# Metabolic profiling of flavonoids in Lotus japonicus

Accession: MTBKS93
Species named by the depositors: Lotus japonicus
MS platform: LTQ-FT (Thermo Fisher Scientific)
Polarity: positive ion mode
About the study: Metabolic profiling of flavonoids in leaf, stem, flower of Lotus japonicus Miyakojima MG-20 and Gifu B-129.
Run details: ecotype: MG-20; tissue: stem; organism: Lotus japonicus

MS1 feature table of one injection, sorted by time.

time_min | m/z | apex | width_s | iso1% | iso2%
38.59 | 271.1878 | 2.2e4 | 9 | - | -
38.62 | 562.8430 | 1.7e4 | 82 | - | -
38.64 | 249.2059 | 4.1e4 | 19 | - | -
38.64 | 266.2323 | 3.8e4 | 5 | - | -
38.67 | 635.2543 | 2.2e4 | 13 | - | -
38.70 | 770.2497 | 3.9e4 | 10 | 39 | 15
38.72 | 480.9828 | 1.6e4 | 4 | - | -
38.74 | 850.2758 | 1.7e4 | 11 | - | -
38.76 | 344.6402 | 1.7e4 | 9 | 39 | -
38.76 | 686.2710 | 1.5e4 | 6 | - | -
38.77 | 730.2161 | 3.3e4 | 3 | - | -
38.77 | 731.2070 | 2.6e4 | 8 | 29 | -
38.77 | 816.9681 | 2.2e4 | 5 | - | -
38.78 | 729.2106 | 3.3e4 | 12 | - | -
38.78 | 705.2507 | 2.0e4 | 7 | - | -
38.78 | 1275.5673 | 1.4e4 | 7 | 85 | -
38.78 | 344.6386 | 1.4e4 | 7 | 49 | -
38.79 | 667.2824 | 7.7e4 | 12 | 36 | 8
38.79 | 378.0350 | 6.5e4 | 7 | - | -
38.79 | 333.6462 | 3.0e4 | 12 | - | -
38.79 | 222.4343 | 1.6e4 | 11 | 27 | -
38.83 | 333.6491 | 6.3e4 | 13 | 34 | -
38.83 | 266.2324 | 4.0e4 | 7 | - | -
38.83 | 733.2040 | 2.5e4 | 7 | - | -
38.83 | 721.2166 | 2.0e4 | 11 | - | -
38.83 | 551.3451 | 2.3e4 | 5 | - | -
38.85 | 1215.4747 | 2.3e4 | 11 | 78 | 28
38.85 | 692.3487 | 2.0e4 | 11 | - | -
38.85 | 925.2077 | 1.7e4 | 4 | - | -
38.87 | 1230.4231 | 3.2e4 | 9 | 54 | 30
38.87 | 312.1148 | 3.1e4 | 13 | - | -
38.87 | 1235.3772 | 1.6e4 | 8 | 70 | -
38.87 | 312.1123 | 1.5e4 | 14 | - | -
38.89 | 559.1809 | 3.1e4 | 12 | - | -
38.89 | 294.5962 | 1.9e4 | 11 | 28 | -
38.89 | 681.2765 | 1.7e4 | 12 | 46 | -
38.90 | 589.1799 | 2.7e4 | 11 | - | -
38.90 | 645.1579 | 1.7e4 | 10 | - | -
38.90 | 1290.4441 | 1.6e4 | 23 | - | -
38.90 | 941.1798 | 1.6e4 | 7 | - | -
38.90 | 384.0054 | 1.4e4 | 6 | - | -
38.91 | 610.2658 | 6.8e4 | 3 | - | -
38.91 | 743.1668 | 1.9e4 | 7 | 54 | -
38.91 | 280.9227 | 1.8e4 | 4 | - | -
38.92 | 378.0350 | 6.8e4 | 12 | - | -
38.92 | 1142.4272 | 1.9e4 | 8 | - | -
38.92 | 880.1318 | 1.4e4 | 10 | - | -
38.93 | 861.1788 | 3.4e4 | 10 | 44 | 54
38.93 | 266.2324 | 3.4e4 | 7 | - | -
38.93 | 520.2105 | 2.3e4 | 11 | - | -
38.93 | 623.0371 | 1.6e4 | 10 | - | -
38.93 | 235.1803 | 1.5e4 | 6 | - | -
38.93 | 536.2238 | 1.4e4 | 7 | - | -
38.95 | 853.1847 | 2.8e4 | 9 | 51 | -
38.95 | 580.0974 | 2.8e4 | 9 | - | -
38.95 | 895.1013 | 1.9e4 | 10 | - | -
38.96 | 610.2734 | 3.2e4 | 5 | - | -
38.96 | 541.1891 | 5.1e4 | 14 | 27 | -
38.96 | 249.2059 | 3.7e4 | 9 | - | -
38.96 | 879.1288 | 3.3e4 | 10 | - | -
38.96 | 720.1264 | 2.1e4 | 9 | 79 | -
38.96 | 865.1742 | 1.4e4 | 8 | - | -
38.98 | 583.1058 | 2.4e4 | 10 | - | -
38.98 | 578.1502 | 2.0e4 | 10 | - | -
38.98 | 615.0432 | 1.8e4 | 13 | - | -
38.98 | 1102.6584 | 1.7e4 | 5 | - | -
38.98 | 580.5989 | 1.5e4 | 10 | - | -
38.99 | 271.1878 | 2.3e4 | 16 | - | -
38.99 | 837.2120 | 1.4e4 | 10 | - | -
39.01 | 388.1601 | 1.9e4 | 11 | - | -
39.02 | 896.1036 | 1.6e4 | 8 | - | -
39.06 | 378.0350 | 6.4e4 | 9 | - | -
39.06 | 815.1733 | 1.8e4 | 10 | - | -
39.07 | 376.0380 | 6.9e4 | 29 | - | -
39.07 | 775.2414 | 2.5e4 | 8 | - | -
39.07 | 550.8488 | 2.0e4 | 48 | - | -
39.07 | 989.4620 | 1.4e4 | 5 | 78 | -
39.09 | 474.2050 | 2.8e4 | 12 | - | -
39.09 | 1007.3090 | 1.4e4 | 7 | 63 | -
39.10 | 817.1689 | 2.7e4 | 4 | 51 | -
39.10 | 1214.3740 | 8.3e4 | 13 | 66 | 24
39.10 | 511.1572 | 1.5e4 | 10 | - | -
39.10 | 968.3818 | 1.5e4 | 7 | - | -
39.11 | 610.2670 | 7.8e4 | 5 | - | -
39.12 | 376.0378 | 6.6e4 | 4 | 22 | -
39.12 | 245.1141 | 2.7e4 | 10 | 23 | -
39.12 | 304.6405 | 1.4e4 | 11 | - | -
39.14 | 721.2338 | 3.0e4 | 11 | 39 | -
39.14 | 967.3784 | 2.6e4 | 8 | - | -
39.14 | 291.0971 | 1.8e4 | 7 | - | -
39.14 | 785.2739 | 1.7e4 | 7 | - | -
39.14 | 380.0309 | 5.9e4 | 8 | - | -
39.14 | 496.1861 | 2.4e4 | 10 | - | -
39.14 | 1117.3348 | 1.6e4 | 5 | - | -
39.15 | 763.2921 | 1.4e4 | 7 | - | -
39.17 | 756.2707 | 3.4e4 | 12 | 37 | -
39.18 | 266.2324 | 3.6e4 | 7 | 18 | -
39.18 | 1118.6794 | 2.0e4 | 7 | - | -
39.18 | 916.3804 | 1.9e4 | 10 | 54 | -
39.19 | 611.2881 | 2.6e4 | 4 | - | -
